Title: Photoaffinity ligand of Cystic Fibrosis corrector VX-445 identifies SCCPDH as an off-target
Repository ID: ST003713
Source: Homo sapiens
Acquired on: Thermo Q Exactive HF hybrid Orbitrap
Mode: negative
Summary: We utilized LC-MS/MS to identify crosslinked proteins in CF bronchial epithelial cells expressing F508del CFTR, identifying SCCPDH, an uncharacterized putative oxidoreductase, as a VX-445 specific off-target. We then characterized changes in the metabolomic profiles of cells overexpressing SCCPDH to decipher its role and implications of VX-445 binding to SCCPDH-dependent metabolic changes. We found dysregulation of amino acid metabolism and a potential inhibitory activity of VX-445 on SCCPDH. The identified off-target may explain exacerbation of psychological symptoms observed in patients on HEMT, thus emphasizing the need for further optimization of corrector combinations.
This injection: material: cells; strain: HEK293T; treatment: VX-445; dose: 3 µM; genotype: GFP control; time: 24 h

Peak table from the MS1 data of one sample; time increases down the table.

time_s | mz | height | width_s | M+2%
470 | 252.994 | 2.3e4 | 9 | -
471 | 235.003 | 3.1e4 | 8 | -
471 | 133.013 | 1.6e5 | 2 | -
471 | 118.050 | 6.9e4 | 12 | -
471 | 74.025 | 5.2e4 | 6 | -
471 | 188.981 | 2.8e4 | 9 | -
471 | 231.931 | 2.0e5 | 14 | -
471 | 106.040 | 4.8e4 | 1 | -
471 | 728.154 | 2.2e4 | 4 | -
472 | 116.928 | 1.5e5 | 2 | -
472 | 414.078 | 6.3e4 | 4 | -
472 | 187.941 | 5.1e4 | 12 | -
473 | 116.928 | 1.5e5 | 20 | -
473 | 273.071 | 5.5e4 | 5 | -
473 | 436.060 | 2.7e4 | 4 | -
473 | 295.052 | 2.2e4 | 4 | -
474 | 172.022 | 3.2e4 | 5 | -
474 | 106.041 | 5.7e4 | 2 | -
474 | 313.031 | 2.4e4 | 5 | -
474 | 168.990 | 4.2e4 | 10 | -
476 | 403.149 | 2.3e4 | 5 | -
477 | 243.083 | 2.4e4 | 5 | -
477 | 217.083 | 2.8e4 | 4 | -
478 | 131.045 | 1.1e5 | 6 | -
478 | 135.029 | 1.0e5 | 18 | -
478 | 559.204 | 3.2e4 | 4 | -
478 | 438.076 | 2.3e4 | 7 | -
478 | 370.088 | 6.7e4 | 6 | -
478 | 354.073 | 3.2e4 | 6 | -
480 | 91.030 | 2.7e4 | 76 | -
480 | 195.008 | 6.5e4 | 5 | -
482 | 136.862 | 2.4e4 | 16 | -
483 | 359.169 | 2.2e4 | 5 | -
483 | 96.970 | 1.1e5 | 19 | -
483 | 164.956 | 2.2e4 | 12 | -
483 | 129.975 | 2.5e4 | 11 | -
485 | 146.965 | 6.1e4 | 10 | -
485 | 190.928 | 5.4e4 | 43 | -
485 | 106.040 | 4.7e4 | 2 | -
485 | 174.955 | 1.2e5 | 23 | -
486 | 383.115 | 4.2e4 | 6 | -
486 | 131.082 | 1.4e5 | 5 | -
487 | 242.076 | 2.8e4 | 5 | -
487 | 174.088 | 1.1e5 | 5 | -
488 | 378.098 | 2.1e4 | 6 | -
489 | 203.067 | 2.8e4 | 6 | -
489 | 134.865 | 3.1e4 | 18 | -
490 | 134.864 | 4.7e4 | 19 | -
491 | 238.994 | 5.1e4 | 4 | -
491 | 408.044 | 2.7e4 | 3 | -
491 | 365.002 | 2.5e4 | 3 | -
491 | 282.036 | 4.0e4 | 4 | -
492 | 343.020 | 1.2e5 | 3 | -
492 | 386.062 | 8.4e4 | 3 | -
492 | 78.959 | 1.3e5 | 6 | -
492 | 270.932 | 3.9e4 | 9 | -
493 | 500.073 | 4.0e4 | 4 | -
493 | 543.115 | 2.9e4 | 3 | -
493 | 138.984 | 1.1e5 | 3 | -
494 | 522.136 | 4.1e4 | 4 | -
495 | 202.997 | 4.8e4 | 4 | -
495 | 306.059 | 2.3e4 | 6 | -
495 | 463.022 | 2.3e4 | 13 | -
495 | 686.143 | 3.2e4 | 8 | -
495 | 131.045 | 2.6e4 | 9 | -
495 | 138.984 | 1.7e5 | 2 | -
495 | 306.066 | 1.0e5 | 4 | -
495 | 228.996 | 2.6e4 | 5 | -
496 | 78.959 | 1.0e5 | 2 | -
496 | 306.063 | 5.7e4 | 3 | -
496 | 309.084 | 2.1e4 | 8 | -
496 | 106.040 | 1.4e5 | 1 | -
496 | 187.941 | 5.1e4 | 17 | -
496 | 635.143 | 1.2e5 | 6 | -
496 | 920.247 | 3.2e4 | 4 | -
496 | 449.007 | 2.6e4 | 11 | -
497 | 231.931 | 1.9e5 | 22 | -
497 | 116.928 | 1.9e5 | 2 | -
497 | 406.002 | 9.1e4 | 6 | -
497 | 666.073 | 3.4e4 | 4 | -
497 | 354.994 | 2.5e4 | 4 | -
497 | 191.019 | 1.8e5 | 3 | -
497 | 128.035 | 1.1e5 | 4 | -
497 | 288.066 | 5.2e4 | 6 | -
497 | 228.996 | 3.5e4 | 7 | -
497 | 349.013 | 3.1e4 | 14 | -
497 | 254.078 | 3.0e4 | 6 | -
497 | 232.932 | 2.9e4 | 15 | -
497 | 272.089 | 2.1e5 | 6 | -
497 | 76.521 | 1.1e5 | 6 | -
497 | 235.003 | 5.5e4 | 11 | -
497 | 252.994 | 4.7e4 | 9 | -
497 | 399.010 | 3.4e4 | 7 | -
498 | 96.970 | 1.7e5 | 5 | -
498 | 307.075 | 1.5e5 | 6 | -
498 | 146.045 | 1.4e5 | 2 | -
498 | 447.004 | 6.7e4 | 3 | -
498 | 343.006 | 2.2e4 | 9 | -
498 | 667.080 | 3.9e4 | 3 | -
498 | 101.024 | 2.6e4 | 7 | -
